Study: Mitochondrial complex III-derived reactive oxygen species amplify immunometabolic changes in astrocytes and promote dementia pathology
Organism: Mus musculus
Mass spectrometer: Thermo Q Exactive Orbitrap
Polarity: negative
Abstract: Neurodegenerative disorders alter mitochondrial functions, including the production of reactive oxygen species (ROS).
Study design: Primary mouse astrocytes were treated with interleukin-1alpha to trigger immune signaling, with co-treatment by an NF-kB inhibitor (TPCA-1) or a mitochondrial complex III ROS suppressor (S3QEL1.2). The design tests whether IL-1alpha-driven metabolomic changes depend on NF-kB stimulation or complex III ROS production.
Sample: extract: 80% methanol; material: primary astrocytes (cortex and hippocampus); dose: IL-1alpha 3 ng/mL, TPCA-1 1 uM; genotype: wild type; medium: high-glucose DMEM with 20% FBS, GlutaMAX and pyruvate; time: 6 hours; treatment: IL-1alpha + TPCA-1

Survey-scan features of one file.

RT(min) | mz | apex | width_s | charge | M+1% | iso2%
5.59 | 194.046 | 6.2e4 | 17 | - | - | -
5.61 | 141.011 | 2.9e4 | 43 | - | - | -
5.64 | 268.140 | 4.2e4 | 14 | - | - | -
5.64 | 208.119 | 4.2e4 | 14 | - | - | -
5.68 | 186.113 | 2.8e4 | 14 | - | - | -
5.72 | 106.041 | 2.2e5 | 99 | - | - | -
5.72 | 202.051 | 2.2e5 | 16 | 1 | 15 | -
5.72 | 92.025 | 7.2e4 | 70 | - | - | -
5.72 | 146.028 | 4.6e4 | 13 | - | - | -
5.74 | 122.025 | 3.3e5 | 20 | - | - | -
5.74 | 113.049 | 3.3e4 | 14 | - | - | -
5.77 | 117.056 | 3.9e5 | 17 | 1 | 6 | -
5.77 | 176.038 | 6.2e4 | 18 | - | - | -
5.77 | 340.987 | 4.9e4 | 110 | - | - | -
5.77 | 328.151 | 4.7e4 | 14 | - | - | -
5.79 | 199.098 | 3.3e4 | 24 | - | - | -
5.79 | 201.035 | 3.1e4 | 24 | - | - | -
5.81 | 158.910 | 7.3e4 | 12 | - | - | -
5.81 | 195.114 | 6.0e4 | 14 | - | - | -
5.90 | 147.066 | 1.4e5 | 16 | - | - | -
5.92 | 135.020 | 6.8e4 | 75 | - | - | -
5.92 | 208.065 | 4.1e4 | 13 | - | - | -
5.94 | 91.030 | 7.1e4 | 70 | - | - | -
5.94 | 301.026 | 5.0e4 | 91 | 1 | 28 | -
5.94 | 165.067 | 2.6e4 | 119 | - | - | -
5.98 | 465.032 | 3.9e4 | 70 | - | - | -
5.98 | 383.029 | 3.6e4 | 83 | 1 | 41 | -
5.98 | 110.036 | 3.2e4 | 127 | - | - | -
6.01 | 133.992 | 8.5e4 | 14 | - | - | -
6.03 | 260.981 | 3.2e4 | 120 | - | - | -
6.05 | 122.025 | 3.5e5 | 13 | - | - | -
6.05 | 303.083 | 5.8e4 | 17 | - | - | -
6.07 | 279.039 | 1.6e5 | 16 | 1 | 12 | 31
6.07 | 306.058 | 7.8e4 | 14 | - | - | -
6.09 | 156.912 | 1.3e5 | 12 | - | - | -
6.09 | 141.011 | 3.0e4 | 35 | - | - | -
6.09 | 422.990 | 2.8e4 | 84 | - | - | -
6.12 | 177.023 | 1.6e5 | 14 | 1 | 10 | -
6.12 | 172.830 | 2.9e4 | 26 | - | - | -
6.14 | 263.012 | 4.2e4 | 124 | - | - | -
6.14 | 286.003 | 4.0e4 | 129 | - | - | -
6.14 | 328.984 | 2.6e4 | 122 | - | - | -
6.16 | 195.087 | 1.0e5 | 16 | - | - | -
6.16 | 151.061 | 6.6e4 | 16 | - | - | -
6.16 | 144.103 | 6.2e4 | 18 | - | - | -
6.16 | 281.054 | 5.2e4 | 16 | - | - | -
6.18 | 225.098 | 1.8e5 | 16 | 1 | 9 | -
6.18 | 514.672 | 7.6e4 | 26 | 2 | 46 | -
6.18 | 305.099 | 4.8e4 | 14 | - | - | -
6.18 | 212.002 | 3.9e4 | 16 | - | - | -
6.20 | 161.082 | 2.0e5 | 13 | 1 | 11 | -
6.20 | 245.078 | 1.6e5 | 13 | 1 | 10 | -
6.20 | 105.046 | 3.7e4 | 110 | - | - | -
6.20 | 201.035 | 3.6e4 | 39 | - | - | -
6.25 | 146.908 | 4.4e4 | 21 | - | - | -
6.25 | 501.665 | 2.8e4 | 32 | - | - | -
6.27 | 366.033 | 6.4e4 | 69 | - | - | -
6.31 | 381.027 | 3.9e4 | 14 | - | - | -
6.33 | 277.043 | 4.6e4 | 13 | - | - | -
6.33 | 238.989 | 3.6e4 | 121 | - | - | -
6.36 | 217.034 | 1.6e5 | 14 | - | - | -
6.36 | 220.009 | 8.0e4 | 16 | - | - | -
6.36 | 359.046 | 7.8e4 | 14 | 1 | 19 | -
6.36 | 192.990 | 6.7e4 | 16 | - | - | -
6.36 | 299.037 | 5.9e4 | 14 | - | - | -
6.36 | 157.014 | 2.9e4 | 95 | - | - | -
6.36 | 613.007 | 2.8e4 | 45 | - | - | -
6.38 | 299.002 | 4.6e4 | 76 | - | - | -
6.38 | 217.022 | 4.5e4 | 14 | - | - | -
6.38 | 500.657 | 3.4e4 | 26 | - | - | -
6.38 | 269.013 | 2.8e4 | 58 | - | - | -
6.38 | 591.013 | 2.7e4 | 34 | 1 | 59 | -
6.40 | 201.016 | 4.6e4 | 105 | - | - | -
6.42 | 365.031 | 3.0e5 | 75 | - | - | -
6.42 | 343.037 | 2.7e5 | 49 | - | - | -
6.42 | 531.004 | 3.8e4 | 63 | - | - | -
6.42 | 529.037 | 3.0e4 | 39 | - | - | -
6.44 | 425.040 | 1.2e5 | 50 | 1 | 38 | 30
6.44 | 447.034 | 1.1e5 | 66 | 1 | 27 | 19
6.44 | 345.034 | 7.2e4 | 43 | 1 | 20 | -
6.44 | 242.013 | 4.6e4 | 21 | - | - | -
6.44 | 463.009 | 3.0e4 | 68 | - | - | -
6.46 | 260.963 | 4.7e4 | 55 | - | - | -
6.46 | 381.005 | 4.7e4 | 64 | - | - | -
6.46 | 367.028 | 4.1e4 | 72 | - | - | -
6.46 | 237.992 | 3.6e4 | 89 | - | - | -
6.46 | 342.966 | 2.8e4 | 59 | - | - | -
6.49 | 285.026 | 1.2e5 | 75 | - | - | -
6.49 | 507.043 | 6.0e4 | 39 | 1 | 41 | -
6.49 | 226.083 | 3.6e4 | 12 | - | - | -
6.49 | 379.003 | 3.0e4 | 45 | - | - | -
6.49 | 318.994 | 2.8e4 | 89 | - | - | -
6.51 | 204.066 | 2.0e5 | 13 | 1 | 13 | -
6.51 | 201.035 | 4.1e4 | 9 | - | - | -
6.53 | 201.018 | 5.1e4 | 71 | - | - | -
6.53 | 178.027 | 4.0e4 | 15 | - | - | -
6.53 | 220.065 | 3.8e4 | 15 | - | - | -
6.55 | 214.015 | 3.8e4 | 13 | - | - | -
6.55 | 274.024 | 3.6e4 | 13 | - | - | -
6.57 | 122.025 | 3.7e5 | 22 | - | - | -
6.57 | 147.045 | 2.7e5 | 5 | - | - | -
6.57 | 162.023 | 1.8e5 | 14 | - | - | -
6.57 | 357.061 | 1.5e5 | 13 | 1 | 21 | -
6.57 | 274.036 | 6.9e4 | 13 | - | - | -
6.59 | 227.997 | 5.7e4 | 24 | - | - | -
6.59 | 188.092 | 5.4e4 | 16 | - | - | -
6.59 | 612.100 | 2.8e4 | 9 | - | - | -
6.61 | 344.038 | 8.9e4 | 60 | - | - | -
6.61 | 552.092 | 5.5e4 | 20 | - | - | -
6.61 | 255.029 | 5.2e4 | 11 | - | - | -
6.61 | 385.074 | 4.6e4 | 9 | - | - | -
6.61 | 193.033 | 4.2e4 | 11 | - | - | -
6.61 | 277.011 | 4.2e4 | 15 | - | - | -
6.63 | 158.046 | 2.5e5 | 15 | 1 | 9 | -
6.63 | 211.061 | 4.8e4 | 16 | - | - | -
6.63 | 197.057 | 2.7e4 | 95 | - | - | -
6.65 | 112.052 | 8.5e4 | 11 | - | - | -
6.65 | 231.978 | 4.0e4 | 16 | - | - | -
6.65 | 72.009 | 3.8e4 | 21 | - | - | -
6.65 | 145.098 | 3.3e4 | 146 | - | - | -
6.65 | 189.007 | 3.2e4 | 138 | - | - | -
6.68 | 530.097 | 5.1e4 | 20 | - | - | -
6.68 | 575.147 | 4.9e4 | 12 | 1 | 46 | -
6.68 | 364.042 | 4.7e4 | 11 | - | - | -
6.68 | 553.152 | 4.6e4 | 15 | - | - | -
6.68 | 112.922 | 3.9e4 | 11 | - | - | -
6.68 | 486.063 | 3.6e4 | 17 | - | - | -
6.68 | 450.092 | 3.2e4 | 16 | - | - | -
6.68 | 173.104 | 2.9e4 | 34 | - | - | -
6.68 | 657.149 | 2.8e4 | 13 | - | - | -
6.70 | 122.025 | 3.9e5 | 37 | - | - | -
6.70 | 411.141 | 2.8e5 | 11 | 1 | 28 | 15
6.70 | 351.132 | 1.8e5 | 15 | - | - | -
6.70 | 470.089 | 1.5e5 | 18 | - | - | -
6.70 | 493.144 | 1.0e5 | 12 | 1 | 36 | -
6.70 | 448.095 | 8.9e4 | 20 | - | - | -
6.70 | 328.078 | 7.7e4 | 16 | - | - | -
6.70 | 449.096 | 4.9e4 | 16 | - | - | -
6.70 | 261.038 | 4.5e4 | 15 | - | - | -
6.70 | 152.046 | 4.1e4 | 95 | - | - | -
6.70 | 404.060 | 3.8e4 | 17 | - | - | -
6.70 | 201.033 | 3.3e4 | 12 | - | - | -
6.70 | 160.907 | 2.7e4 | 15 | - | - | -
6.72 | 164.066 | 2.9e5 | 12 | - | - | -
6.72 | 164.064 | 2.8e5 | 13 | - | - | -
6.72 | 164.018 | 6.2e4 | 12 | - | - | -
6.72 | 286.067 | 5.4e4 | 15 | - | - | -
6.72 | 262.048 | 5.1e4 | 13 | - | - | -
6.72 | 260.059 | 4.5e4 | 11 | - | - | -
6.72 | 635.155 | 4.4e4 | 15 | - | - | -
6.72 | 531.099 | 3.3e4 | 16 | - | - | -
6.72 | 267.123 | 2.6e4 | 11 | - | - | -
6.74 | 165.069 | 1.7e5 | 13 | - | - | -
6.74 | 164.081 | 1.2e5 | 13 | - | - | -
6.74 | 107.050 | 1.1e5 | 17 | - | - | -
6.74 | 107.036 | 8.3e4 | 10 | - | - | -
6.74 | 234.976 | 7.1e4 | 20 | - | - | -
6.74 | 282.038 | 6.6e4 | 16 | - | - | -
6.74 | 164.058 | 4.5e4 | 10 | - | - | -
6.74 | 136.051 | 4.4e4 | 16 | - | - | -
6.74 | 134.036 | 4.3e4 | 158 | - | - | -
6.74 | 150.067 | 4.3e4 | 11 | - | - | -
6.74 | 309.057 | 3.6e4 | 12 | - | - | -
6.76 | 249.049 | 2.1e5 | 18 | - | - | -
6.76 | 222.030 | 1.7e5 | 21 | - | - | -
6.76 | 186.041 | 8.9e4 | 16 | - | - | -
6.76 | 132.057 | 7.3e4 | 15 | - | - | -
6.76 | 164.127 | 7.3e4 | 12 | - | - | -
6.76 | 471.091 | 5.4e4 | 18 | - | - | -
6.76 | 118.041 | 4.6e4 | 21 | - | - | -
6.76 | 148.051 | 4.5e4 | 16 | - | - | -
6.76 | 120.057 | 4.2e4 | 84 | - | - | -
6.76 | 232.975 | 3.9e4 | 11 | - | - | -
6.76 | 187.061 | 3.0e4 | 25 | - | - | -
6.76 | 154.062 | 3.0e4 | 41 | - | - | -
6.76 | 135.066 | 2.9e4 | 11 | - | - | -
6.76 | 163.062 | 2.8e4 | 9 | - | - | -
6.76 | 391.060 | 2.7e4 | 10 | - | - | -
6.76 | 186.077 | 2.6e4 | 29 | - | - | -
6.76 | 292.067 | 2.6e4 | 11 | - | - | -
6.78 | 224.027 | 6.4e4 | 18 | - | - | -
6.78 | 352.135 | 3.9e4 | 12 | - | - | -
6.78 | 274.069 | 3.7e4 | 10 | - | - | -
6.78 | 416.081 | 3.1e4 | 7 | - | - | -
6.78 | 138.067 | 2.5e4 | 9 | - | - | -
6.80 | 334.078 | 6.3e4 | 12 | - | - | -
6.80 | 217.108 | 5.8e4 | 35 | - | - | -
6.82 | 267.090 | 1.3e5 | 12 | - | - | -
6.82 | 130.051 | 1.1e5 | 4 | - | - | -
6.82 | 311.023 | 9.0e4 | 16 | - | - | -
6.82 | 222.077 | 7.6e4 | 11 | - | - | -
6.82 | 201.035 | 3.8e4 | 12 | - | - | -
6.82 | 371.032 | 3.7e4 | 16 | - | - | -
6.82 | 379.143 | 3.2e4 | 11 | - | - | -
6.82 | 130.041 | 3.2e4 | 77 | - | - | -
6.84 | 181.017 | 3.2e4 | 12 | - | - | -
6.84 | 190.994 | 2.6e4 | 17 | - | - | -
6.86 | 229.020 | 3.1e5 | 15 | 1 | 15 | 16
6.86 | 169.011 | 2.1e5 | 17 | - | - | -
6.86 | 317.148 | 9.2e4 | 10 | - | - | -
